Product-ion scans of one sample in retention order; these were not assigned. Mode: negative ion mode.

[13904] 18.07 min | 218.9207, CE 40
78.9590	100

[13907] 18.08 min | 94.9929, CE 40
76.9701	100
78.9591	12
94.9931	20

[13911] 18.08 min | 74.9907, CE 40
59.9671	100
73.0294	7
74.9905	71
74.9939	52

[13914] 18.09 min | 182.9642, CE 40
90.9236	100
123.0087	84
153.0066	84

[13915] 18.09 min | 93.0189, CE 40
65.0396	100
73.0113	33
74.9907	94
76.9877	52

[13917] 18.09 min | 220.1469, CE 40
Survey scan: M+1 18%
55.0364	1
55.0441	1
148.0533	6
205.1236	26
205.1453	1
220.1475	100

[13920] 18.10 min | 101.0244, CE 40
63.8891	100

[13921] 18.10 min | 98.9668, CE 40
56.7688	86
57.0342	91
63.4654	88
66.7176	100
66.8343	88
75.9248	92
92.1476	89

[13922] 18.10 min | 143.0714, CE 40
62.1315	94
63.7163	99
87.5764	100
99.2099	89
112.5224	89
140.6327	92

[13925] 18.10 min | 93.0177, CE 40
65.0396	100
73.0115	32
74.9908	88
76.9876	53

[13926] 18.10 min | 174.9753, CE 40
78.9590	43
156.9461	100

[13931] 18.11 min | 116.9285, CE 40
90.9880	10
100.9258	100

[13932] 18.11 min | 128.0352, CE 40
66.1524	55
100.5140	55
104.6471	51
128.0355	100

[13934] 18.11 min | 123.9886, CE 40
78.9586	100
95.8834	79
102.5239	75

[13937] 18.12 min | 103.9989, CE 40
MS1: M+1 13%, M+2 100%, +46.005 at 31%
57.9276	100
60.0716	96

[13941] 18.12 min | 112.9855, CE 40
68.9958	100

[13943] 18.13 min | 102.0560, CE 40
50.9452	75
76.9173	73
94.0280	75
102.0565	100

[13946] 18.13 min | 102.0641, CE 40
54.0106	49
81.0771	52
96.9902	53
102.0640	100

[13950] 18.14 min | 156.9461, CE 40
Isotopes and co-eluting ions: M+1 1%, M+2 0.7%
78.9590	100
156.9462	81

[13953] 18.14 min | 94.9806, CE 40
68.4230	4
77.9696	100
86.5972	4

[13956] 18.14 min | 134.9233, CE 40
93.0344	84
97.9975	77
107.0500	100

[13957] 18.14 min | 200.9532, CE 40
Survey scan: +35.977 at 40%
56.9387	5
78.9588	12
89.9256	5
130.9256	5
156.9083	6
156.9462	100
200.9533	95

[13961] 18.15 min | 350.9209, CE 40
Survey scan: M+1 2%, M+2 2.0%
78.9590	23
156.9462	81
174.9567	100

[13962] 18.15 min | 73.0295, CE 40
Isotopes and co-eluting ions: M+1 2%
52.5500	1
66.4224	1
73.0295	100

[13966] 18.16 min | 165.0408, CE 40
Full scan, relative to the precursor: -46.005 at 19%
74.9907	8
91.0220	4
121.0296	22
149.0095	100
165.0411	21

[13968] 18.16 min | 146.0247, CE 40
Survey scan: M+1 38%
120.3453	18
146.0247	100

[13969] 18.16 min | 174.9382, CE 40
78.9590	44
156.9462	100

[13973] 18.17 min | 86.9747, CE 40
78.9590	100

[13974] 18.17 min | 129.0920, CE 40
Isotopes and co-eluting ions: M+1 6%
51.4317	12
54.7882	10
67.5277	10
97.2334	11
129.0923	100

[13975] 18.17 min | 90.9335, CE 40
59.9671	6
74.9907	100
90.9335	13

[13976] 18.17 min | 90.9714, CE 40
59.9672	6
74.9908	100

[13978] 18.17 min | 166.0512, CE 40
79.9574	57
80.9651	2
136.0533	5
150.0096	4
166.0541	100

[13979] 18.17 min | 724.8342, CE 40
131.8682	12
156.9459	67
174.9566	100
334.0023	14
336.8671	14
372.8947	49

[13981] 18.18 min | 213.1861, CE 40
65.0092	7
78.9591	100
213.1862	85

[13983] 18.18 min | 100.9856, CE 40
60.9929	100

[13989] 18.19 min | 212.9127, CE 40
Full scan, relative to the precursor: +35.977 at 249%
78.9591	100
212.9139	16

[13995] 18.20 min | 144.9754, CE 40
60.0780	74
63.6088	100
73.4533	88

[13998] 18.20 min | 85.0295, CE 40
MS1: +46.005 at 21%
50.1831	39
51.5235	40
75.9025	45
85.0297	100

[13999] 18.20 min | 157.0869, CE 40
78.9591	100

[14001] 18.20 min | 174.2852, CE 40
78.9591	40
156.9462	100

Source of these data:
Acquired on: Thermo Q Exactive HF-X Orbitrap
Run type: pooled QC
Method: negative ion data-dependent MS/MS
Sample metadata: chromatography: HILIC; SeQuant ZIC- pHILIC (150 x 2.1mm,5um); material: Blood (serum)
Project: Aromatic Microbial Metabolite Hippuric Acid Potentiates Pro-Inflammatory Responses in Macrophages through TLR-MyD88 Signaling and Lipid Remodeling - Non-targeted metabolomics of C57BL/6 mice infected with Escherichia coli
